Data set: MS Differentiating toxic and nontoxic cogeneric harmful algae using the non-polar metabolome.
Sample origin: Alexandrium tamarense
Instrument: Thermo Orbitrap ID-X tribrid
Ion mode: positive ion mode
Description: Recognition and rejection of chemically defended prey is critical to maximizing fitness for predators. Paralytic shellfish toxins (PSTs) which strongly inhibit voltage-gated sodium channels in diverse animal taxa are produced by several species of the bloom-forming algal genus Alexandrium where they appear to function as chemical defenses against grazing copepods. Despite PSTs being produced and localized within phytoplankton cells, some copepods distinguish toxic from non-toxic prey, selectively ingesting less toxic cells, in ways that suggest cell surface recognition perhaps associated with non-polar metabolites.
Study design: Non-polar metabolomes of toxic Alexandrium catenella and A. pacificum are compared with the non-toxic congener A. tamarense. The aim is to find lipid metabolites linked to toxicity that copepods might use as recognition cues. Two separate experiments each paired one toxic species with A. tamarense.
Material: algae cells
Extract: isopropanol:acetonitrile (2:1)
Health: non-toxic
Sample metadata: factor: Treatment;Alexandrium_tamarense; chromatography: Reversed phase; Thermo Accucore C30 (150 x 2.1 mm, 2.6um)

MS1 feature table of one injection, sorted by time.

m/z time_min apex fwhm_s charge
1596.417 8.08 3.4e5 2 -
1475.069 8.08 3.3e5 5 1
858.755 8.09 7.6e5 7 -
523.472 8.09 4.9e5 8 -
1030.880 8.09 4.4e5 4 -
1087.873 8.09 4.2e5 10 -
837.774 8.09 4.1e5 3 -
867.666 8.09 3.2e5 3 -
822.755 8.10 2.6e6 2 1
882.755 8.10 2.5e6 4 1
797.733 8.10 2.2e6 4 -
1545.397 8.10 1.4e6 3 1
1550.353 8.10 1.4e6 2 1
1571.413 8.10 1.1e6 3 1
1576.369 8.10 1.0e6 3 1
850.786 8.10 7.1e5 3 1
1524.337 8.10 4.6e5 3 1
815.653 8.10 4.3e5 3 -
836.770 8.10 3.8e5 3 -
1001.757 8.10 3.4e5 3 1
1189.920 8.11 1.5e6 9 1
1519.382 8.11 5.4e5 3 1
1194.875 8.11 4.3e5 8 -
495.441 8.11 4.1e5 4 -
992.864 8.11 4.0e5 3 -
1482.273 8.12 9.4e5 4 1
1598.432 8.12 3.4e5 4 -
1456.257 8.13 1.2e6 3 1
970.786 8.13 7.9e5 4 -
1451.301 8.14 1.9e6 3 1
1477.317 8.14 1.8e6 3 1
1090.904 8.15 1.4e6 5 1
1062.870 8.15 5.6e5 7 -
1536.310 8.15 5.0e5 8 -
1068.895 8.15 4.2e5 6 1
944.770 8.15 4.0e5 5 -
1074.848 8.16 2.4e6 4 1
1529.348 8.16 1.9e6 4 1
742.674 8.16 1.9e6 6 1
726.643 8.16 1.7e6 4 -
741.654 8.16 1.4e6 3 1
1392.183 8.16 5.5e5 4 -
714.643 8.16 5.2e5 5 1
1511.298 8.16 4.5e5 5 -
1082.911 8.16 3.6e5 4 -
1508.288 8.16 2.7e6 5 1
1118.911 8.16 6.4e5 4 1
1132.927 8.16 4.9e5 4 -
1579.364 8.16 4.6e5 5 1
722.560 8.16 4.4e5 7 -
1681.409 8.16 4.2e5 4 1
1601.095 8.16 4.2e5 5 1
413.308 8.16 4.1e5 4 -
1086.870 8.16 4.0e5 9 -
1404.150 8.16 3.9e5 5 1
1650.463 8.16 3.6e5 2 -
773.571 8.16 3.5e5 6 -
1309.031 8.16 3.2e5 4 -
1784.111 8.16 3.2e5 6 -
825.694 8.17 2.9e6 7 1
173.448 8.17 1.1e6 4 -
1623.444 8.17 6.8e5 4 1
1731.427 8.17 6.5e5 3 1
1554.351 8.17 4.3e5 5 -
862.786 8.17 4.3e5 6 -
1063.873 8.17 4.2e5 6 -
1092.911 8.17 4.0e5 7 -
1003.772 8.17 3.7e5 6 -
893.682 8.17 3.2e5 5 -
1391.184 8.18 1.5e6 5 -
727.647 8.18 8.0e5 4 -
848.770 8.18 7.0e5 6 -
849.774 8.18 6.6e5 6 -
1737.385 8.18 4.6e5 4 -
686.611 8.18 4.3e5 5 -
1852.541 8.18 3.8e5 4 -
1489.086 8.18 3.7e5 5 -
934.786 8.18 3.2e5 7 -
1661.500 8.19 9.0e5 3 1
1558.082 8.19 7.8e5 3 1
1053.788 8.19 7.4e5 6 1
1064.885 8.19 4.8e5 4 -
1133.930 8.19 4.1e5 5 1
1660.499 8.19 3.3e5 4 -
1584.098 8.20 9.7e5 4 1
721.557 8.20 9.2e5 7 -
1114.901 8.20 8.0e5 8 1
1095.860 8.20 7.4e5 6 1
1822.497 8.20 6.3e5 4 1
708.581 8.20 4.7e5 6 -
1825.495 8.20 4.3e5 6 1
1627.056 8.20 4.0e5 3 1
413.266 8.21 6.5e5 3 1
1214.932 8.21 6.1e5 8 1
1202.911 8.21 5.8e5 3 1
1794.485 8.22 1.7e6 5 1
1555.364 8.22 7.4e5 4 1
1560.319 8.22 5.7e5 3 1
1088.885 8.23 9.9e5 8 -
1190.932 8.23 9.8e5 10 1
1534.304 8.23 7.1e5 7 1
1611.338 8.23 5.3e5 2 -
1605.379 8.23 4.2e5 2 1
1821.496 8.23 4.0e5 3 -
959.746 8.23 3.5e5 3 1
972.801 8.24 8.4e5 4 1
1166.933 8.24 5.3e5 9 -
875.780 8.25 2.4e6 6 -
904.776 8.25 1.7e6 3 1
900.802 8.25 1.6e6 5 1
1217.951 8.25 5.2e5 3 -
1089.889 8.26 1.0e6 9 1
910.786 8.26 8.1e5 4 -
914.818 8.26 5.0e5 3 -
943.715 8.26 5.0e5 6 -
1126.879 8.26 3.6e5 5 -
995.729 8.26 3.1e5 3 -
1778.521 8.27 2.6e6 5 1
1701.491 8.27 2.1e6 4 1
1827.538 8.27 1.5e6 4 1
1140.917 8.27 1.4e6 6 1
1756.462 8.27 1.2e6 6 1
1680.430 8.27 7.3e5 5 -
928.833 8.27 6.7e5 7 -
964.833 8.27 5.2e5 6 -
1168.939 8.27 3.2e5 2 -
902.817 8.27 1.8e6 4 1
1681.434 8.27 1.2e6 4 1
173.449 8.27 1.0e6 6 -
573.488 8.27 8.6e5 4 1
888.802 8.27 7.4e5 4 1
856.776 8.27 6.4e5 4 -
1706.447 8.27 5.9e5 6 1
577.519 8.27 5.5e5 3 -
811.711 8.27 4.4e5 5 -
920.702 8.27 4.2e5 3 -
874.786 8.28 2.8e6 3 1
953.836 8.28 1.4e6 4 1
978.849 8.28 1.3e6 4 1
1780.462 8.28 1.2e6 5 -
551.503 8.28 1.1e6 3 1
938.817 8.28 9.5e5 5 1
887.781 8.28 7.5e5 4 -
937.797 8.28 6.5e5 5 -
867.684 8.28 5.9e5 6 -
1127.883 8.28 4.7e5 4 -
944.718 8.28 4.6e5 7 -
911.790 8.28 4.1e5 6 -
854.720 8.28 3.3e5 7 -
829.728 8.28 3.2e5 4 -
1730.446 8.29 1.9e6 4 1
870.755 8.29 1.8e6 5 1
952.833 8.29 1.4e6 4 -
1806.477 8.29 1.1e6 6 1
929.748 8.29 1.1e6 8 1
173.448 8.29 1.0e6 4 -
1167.935 8.29 7.1e5 7 -
808.739 8.29 6.5e5 4 1
1832.493 8.29 5.6e5 6 1
963.812 8.29 3.7e5 5 -
958.823 8.29 3.3e5 3 -
917.700 8.30 8.9e5 6 1
969.713 8.30 5.9e5 6 1
1050.848 8.30 5.0e5 4 -
1781.466 8.31 1.5e6 5 1
279.159 8.31 6.9e5 31 -
1152.895 8.32 2.2e6 4 1
926.808 8.32 9.9e5 6 -
1736.517 8.32 8.4e5 3 1
900.802 8.32 6.1e5 2 -
782.724 8.32 4.0e5 10 -
1037.701 8.32 3.4e5 4 -
1001.836 8.33 3.9e5 3 -
1240.948 8.33 3.9e5 6 1
1598.112 8.33 3.1e5 4 1
1216.948 8.34 5.8e5 9 -
908.807 8.34 3.3e5 4 -
834.755 8.35 5.9e5 6 1
1192.948 8.36 1.4e6 8 1
1868.503 8.36 1.1e6 4 1
1044.896 8.36 5.7e5 4 1
1058.911 8.36 3.9e5 4 1
953.757 8.37 2.0e6 4 1
1018.880 8.37 1.1e6 4 1
998.817 8.37 9.5e5 4 1
1032.896 8.37 8.2e5 4 1
979.772 8.37 8.1e5 4 1
1197.903 8.38 4.2e5 7 1
1147.887 8.38 3.8e5 4 1
1142.932 8.39 9.9e5 5 1
1242.963 8.39 4.2e5 8 1
413.266 8.39 1.6e6 7 1
301.141 8.39 5.3e5 7 1
393.298 8.39 3.3e5 7 1
1095.856 8.40 5.2e5 11 1
929.757 8.41 1.1e6 4 1
994.880 8.41 7.0e5 4 1
1126.880 8.41 4.9e5 4 1
1160.979 8.41 3.2e5 6 1
903.741 8.42 8.5e5 4 1
1005.788 8.42 8.3e5 4 1
968.864 8.42 6.4e5 3 1
1008.896 8.42 5.2e5 4 1
982.880 8.42 4.9e5 3 1
1084.927 8.42 3.7e5 4 1
877.726 8.43 9.9e5 4 1
942.849 8.43 8.5e5 4 1
956.864 8.43 6.1e5 4 1
1070.911 8.43 4.3e5 4 1
1145.872 8.43 4.3e5 9 1
808.697 8.44 3.5e5 5 1
1115.904 8.45 5.7e5 15 -
843.684 8.46 6.1e5 6 1
860.770 8.46 5.4e5 7 1
859.715 8.46 4.3e5 6 -
876.802 8.47 7.0e5 4 -
1809.537 8.47 3.9e5 4 1
924.838 8.47 3.7e5 5 1
1632.431 8.48 3.2e6 4 1
974.817 8.48 2.7e6 5 1
1090.901 8.48 1.8e6 10 1
1653.491 8.48 1.5e6 6 1
878.817 8.48 1.5e6 4 1
895.697 8.48 9.2e5 3 1
1658.446 8.48 8.9e5 7 -
549.488 8.48 7.1e5 4 1
577.519 8.48 5.8e5 4 1
910.786 8.48 5.5e5 4 1
1213.031 8.48 5.0e5 4 1
1656.501 8.48 4.5e5 6 1
1217.987 8.48 4.3e5 6 -
1970.534 8.48 3.8e5 6 1
1601.460 8.49 2.6e6 3 1
1606.415 8.49 1.4e6 3 1
1024.833 8.49 1.1e6 4 1
1942.522 8.49 1.1e6 4 1
523.472 8.49 9.0e5 4 1
864.802 8.49 7.2e5 5 1
804.744 8.49 4.8e5 5 1
1218.964 8.49 4.6e5 10 1
1586.113 8.49 4.3e5 5 1
1031.672 8.49 3.4e5 3 -
1612.129 8.50 1.0e6 4 1
1280.958 8.50 5.4e5 4 1
173.448 8.50 4.7e5 7 -
1575.444 8.50 3.7e5 3 1
880.833 8.50 2.9e6 4 1
801.695 8.50 2.8e6 5 1
852.794 8.50 7.0e5 3 -
1218.991 8.50 3.2e5 6 1
1140.917 8.51 2.1e6 8 1
916.797 8.51 1.7e6 3 1
1655.497 8.51 1.2e6 6 -
858.791 8.51 4.6e5 3 -
1973.532 8.51 3.5e5 4 1
1659.450 8.52 1.1e6 7 1
906.791 8.52 9.1e5 4 1
882.791 8.52 5.7e5 5 1
930.849 8.52 3.7e5 6 1
958.880 8.53 2.4e6 5 1
1679.507 8.53 1.4e6 5 1
1119.935 8.53 5.4e5 4 -
1068.917 8.53 4.9e5 5 1
575.503 8.53 3.2e5 5 1
902.817 8.54 1.2e6 4 1
1705.523 8.54 8.3e5 4 1
901.797 8.54 5.1e5 4 1
890.817 8.54 4.4e5 5 1
436.342 8.54 4.4e5 60 -
1710.478 8.55 5.3e5 4 1
972.802 8.56 2.5e6 4 1
1092.917 8.56 2.1e6 8 1
876.802 8.56 1.7e6 3 1
1684.462 8.56 9.5e5 5 1
869.700 8.56 8.0e5 4 1
1121.872 8.56 5.4e5 7 -
1148.891 8.56 5.3e5 7 1
921.713 8.56 3.9e5 5 -
1142.932 8.57 2.4e6 7 1
1116.917 8.57 1.2e6 10 1
1097.872 8.57 8.1e5 7 1
899.789 8.57 7.2e5 4 -
1162.995 8.57 4.2e5 6 1
1244.979 8.58 6.5e5 5 1
1213.010 8.58 3.3e5 8 1
728.659 8.59 1.2e6 4 1
1626.145 8.59 1.1e6 4 1
1220.979 8.59 4.9e5 4 1
1147.887 8.60 7.2e5 7 -
1170.963 8.61 5.7e5 6 1
1600.129 8.61 4.2e5 5 1
1154.911 8.62 2.4e6 5 1
1198.974 8.62 6.7e5 4 1
1133.851 8.62 2.0e6 4 1
1212.989 8.62 5.5e5 4 1
1159.867 8.62 3.7e5 4 1
830.760 8.63 5.3e5 4 1
900.802 8.65 9.4e5 5 1
1078.895 8.66 7.5e5 4 1
884.807 8.67 1.4e6 4 1
902.817 8.67 1.1e6 5 1
955.772 8.67 9.5e5 5 1
1020.895 8.67 6.1e5 4 1
901.797 8.67 4.1e5 4 -
836.770 8.68 9.0e5 4 1
1782.557 8.68 7.1e5 3 1
945.731 8.68 6.1e5 5 1
1034.911 8.68 4.3e5 5 1
895.715 8.68 3.9e5 6 1
1781.553 8.68 3.6e5 4 -
1786.509 8.68 3.2e5 3 1
1008.895 8.69 3.1e6 4 1
974.817 8.69 2.0e6 4 1
810.755 8.69 5.0e5 5 1
980.864 8.69 3.4e5 3 1
952.833 8.70 1.1e6 4 -
898.786 8.71 5.9e5 4 1
1034.854 8.72 3.2e5 4 1
1196.978 8.73 5.8e5 7 -
754.729 8.73 3.7e5 4 1
1007.804 8.74 1.4e6 4 1
1072.927 8.74 7.0e5 4 1
301.141 8.74 6.1e5 18 -
1086.943 8.74 5.3e5 5 1
981.788 8.75 2.0e6 4 1
1046.911 8.76 1.2e6 5 1
922.786 8.76 6.5e5 3 1
822.755 8.76 5.0e5 2 -
846.755 8.76 4.5e5 2 -
896.771 8.76 4.5e5 2 1
868.739 8.76 4.1e5 3 -
1150.907 8.76 3.5e5 10 -
1144.948 8.77 1.5e6 12 1
1060.927 8.77 1.0e6 4 1
1189.010 8.77 4.4e5 9 -
1118.932 8.78 2.0e6 11 1
1070.932 8.78 8.9e5 4 1
1123.888 8.78 6.6e5 11 1
226.951 8.78 4.6e5 18 -
1075.888 8.78 3.1e5 4 1
369.352 8.79 1.5e6 4 1
719.574 8.79 9.6e5 4 1
1194.964 8.79 9.5e5 12 1
1149.903 8.79 4.1e5 9 -
1416.159 8.80 1.2e6 4 1
1094.932 8.80 1.1e6 11 1
1170.955 8.80 8.8e5 7 -
1190.014 8.80 3.9e5 8 1
1203.026 8.80 3.2e5 9 1
1239.026 8.81 4.2e5 10 1
1253.042 8.81 3.6e5 7 1
1099.888 8.82 3.6e5 10 1
413.266 8.83 1.9e6 18 -
1173.903 8.83 7.1e5 10 1
393.298 8.83 3.2e5 18 1
926.817 8.84 5.9e5 4 1
900.802 8.85 1.3e6 5 1
881.757 8.85 3.0e6 5 1
1552.326 8.85 3.3e5 3 1
1547.371 8.85 3.2e5 3 1
960.895 8.86 2.2e6 6 1
887.746 8.86 9.1e5 6 -
879.811 8.86 7.9e5 4 -
903.812 8.86 4.2e5 4 1
946.880 8.87 3.1e6 5 1
1709.554 8.87 1.3e6 4 1
904.833 8.87 8.8e5 3 1
908.807 8.87 7.7e5 4 1
1714.509 8.87 6.0e5 4 1
1168.948 8.88 2.6e6 11 1
832.776 8.88 1.4e6 4 1
906.849 8.88 1.1e6 5 1
952.869 8.88 8.1e5 4 1
892.833 8.88 6.9e5 4 1
908.863 8.88 6.8e5 2 -
923.729 8.88 4.8e5 5 1
1715.543 8.88 4.8e5 6 1
1246.019 8.88 4.1e5 6 1
1222.995 8.88 3.8e5 7 1
778.765 8.88 3.6e5 6 1
991.716 8.88 3.2e5 4 1
1688.493 8.89 2.2e6 3 1
577.519 8.89 6.5e5 4 1
888.750 8.89 6.4e5 6 1
1241.063 8.89 3.4e5 3 1
871.715 8.90 8.1e5 6 1
1657.523 8.90 7.3e5 4 1
966.885 8.90 6.3e5 3 1
551.503 8.90 4.8e5 4 1
173.448 8.90 4.0e5 6 -
1662.478 8.90 3.6e5 3 1
1120.948 8.91 2.2e6 8 -
908.864 8.91 1.2e6 4 1
1497.355 8.91 4.4e5 3 1
894.849 8.92 1.7e6 5 1
1146.963 8.92 1.5e6 5 1
829.726 8.92 1.3e6 5 1
1096.948 8.92 1.0e6 5 1
1125.903 8.92 8.4e5 8 1
1122.955 8.92 8.1e5 8 1
